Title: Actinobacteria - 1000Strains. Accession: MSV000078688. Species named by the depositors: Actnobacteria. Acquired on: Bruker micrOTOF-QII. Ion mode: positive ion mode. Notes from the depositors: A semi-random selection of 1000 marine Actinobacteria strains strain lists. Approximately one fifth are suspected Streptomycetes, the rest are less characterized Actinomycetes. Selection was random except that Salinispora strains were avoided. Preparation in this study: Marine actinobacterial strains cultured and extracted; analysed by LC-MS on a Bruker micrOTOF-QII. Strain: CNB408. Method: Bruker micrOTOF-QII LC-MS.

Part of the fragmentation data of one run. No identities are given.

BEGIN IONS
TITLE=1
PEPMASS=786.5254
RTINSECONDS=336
254.1469 4
272.1631 3
282.1470 8
300.1627 10
301.1602 3
318.1707 6
328.1527 6
346.1650 15
347.1675 3
554.3456 5
614.3656 5
666.4661 3
674.3867 2
726.4847 12
727.5129 7
728.5199 3
786.5168 100
END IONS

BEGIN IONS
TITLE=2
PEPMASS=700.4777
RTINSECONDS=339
158.9572 4
226.9487 21
246.1474 4
256.1339 4
274.1351 5
320.1502 20
362.9287 6
416.2068 6
476.2276 4
528.3269 17
529.3317 9
588.3505 4
589.3535 4
640.4534 16
641.4556 7
642.4664 3
700.4752 100
END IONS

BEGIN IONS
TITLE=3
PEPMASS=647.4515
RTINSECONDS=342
535.3163 8
536.3281 6
647.4489 100
END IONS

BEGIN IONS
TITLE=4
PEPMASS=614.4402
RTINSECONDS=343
390.1874 7
502.3120 22
503.3149 8
611.9322 4
614.4385 100
END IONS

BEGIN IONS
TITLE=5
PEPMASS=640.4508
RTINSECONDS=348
640.4458 94
640.9481 100
END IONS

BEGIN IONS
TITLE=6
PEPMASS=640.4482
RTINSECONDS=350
640.4456 94
640.9460 100
END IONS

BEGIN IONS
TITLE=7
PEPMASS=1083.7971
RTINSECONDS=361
263.1990 1
313.1832 24
314.1849 4
315.1808 1
553.3928 100
554.3950 27
555.3922 7
556.3932 1
END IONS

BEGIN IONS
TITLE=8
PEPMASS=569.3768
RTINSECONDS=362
226.9521 5
401.1997 1
569.3839 100
END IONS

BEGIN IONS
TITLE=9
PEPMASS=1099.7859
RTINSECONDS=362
226.9492 6
263.2032 1
313.1821 35
314.1857 6
315.1783 3
362.9255 4
430.9127 5
498.9030 1
553.3897 100
554.3952 28
555.3885 8
569.3771 9
570.3764 3
571.3674 1
END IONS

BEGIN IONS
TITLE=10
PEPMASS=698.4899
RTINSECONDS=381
226.9499 13
362.9260 10
698.4838 100
END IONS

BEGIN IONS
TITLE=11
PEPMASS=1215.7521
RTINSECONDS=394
226.9492 2
362.9282 2
430.9140 1
1215.7433 100
END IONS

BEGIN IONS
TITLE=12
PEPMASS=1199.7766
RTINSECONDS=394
675.3569 1
921.5836 2
1199.7698 100
END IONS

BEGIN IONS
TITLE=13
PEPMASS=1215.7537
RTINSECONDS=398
1215.7465 100
END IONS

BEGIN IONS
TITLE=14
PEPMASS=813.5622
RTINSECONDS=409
226.9506 2
813.5587 100
END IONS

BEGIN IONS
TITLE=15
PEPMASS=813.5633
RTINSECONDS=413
226.9501 1
813.5607 100
END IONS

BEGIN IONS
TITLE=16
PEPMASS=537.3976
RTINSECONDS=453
537.3945 100
END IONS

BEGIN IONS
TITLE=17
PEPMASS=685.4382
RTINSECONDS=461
685.4352 100
END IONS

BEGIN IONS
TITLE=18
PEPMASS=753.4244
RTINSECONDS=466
685.4382 100
686.4398 55
687.4415 13
688.4421 3
709.3752 15
710.3746 7
711.3830 11
712.3873 3
END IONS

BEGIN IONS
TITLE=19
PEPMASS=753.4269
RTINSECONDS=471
487.1732 2
653.3181 2
655.3095 2
685.4390 4
693.3477 10
694.3505 6
695.3505 6
696.3511 4
709.3804 100
710.3820 49
711.3824 69
712.3840 25
713.3910 5
751.3996 3
END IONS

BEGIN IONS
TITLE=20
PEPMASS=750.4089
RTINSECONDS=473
387.2112 1
631.4213 1
653.3174 4
654.3259 1
693.3505 9
694.3536 4
695.3448 7
696.3566 2
709.3824 100
710.3854 43
711.3825 48
712.3854 12
713.3762 1
END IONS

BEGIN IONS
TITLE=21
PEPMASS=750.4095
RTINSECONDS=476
387.2066 1
631.4282 1
653.3221 3
655.3168 1
693.3502 11
694.3571 5
695.3499 4
696.3491 2
709.3840 100
710.3870 45
711.3820 46
712.3834 14
713.3889 2
750.4164 1
END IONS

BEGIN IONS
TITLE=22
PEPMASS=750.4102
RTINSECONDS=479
487.1783 1
521.2301 1
631.4263 1
653.3303 2
654.3187 2
655.3273 2
693.3530 9
694.3514 4
695.3506 5
696.3560 1
709.3824 100
710.3853 43
711.3821 49
712.3843 13
713.3760 2
750.4087 1
END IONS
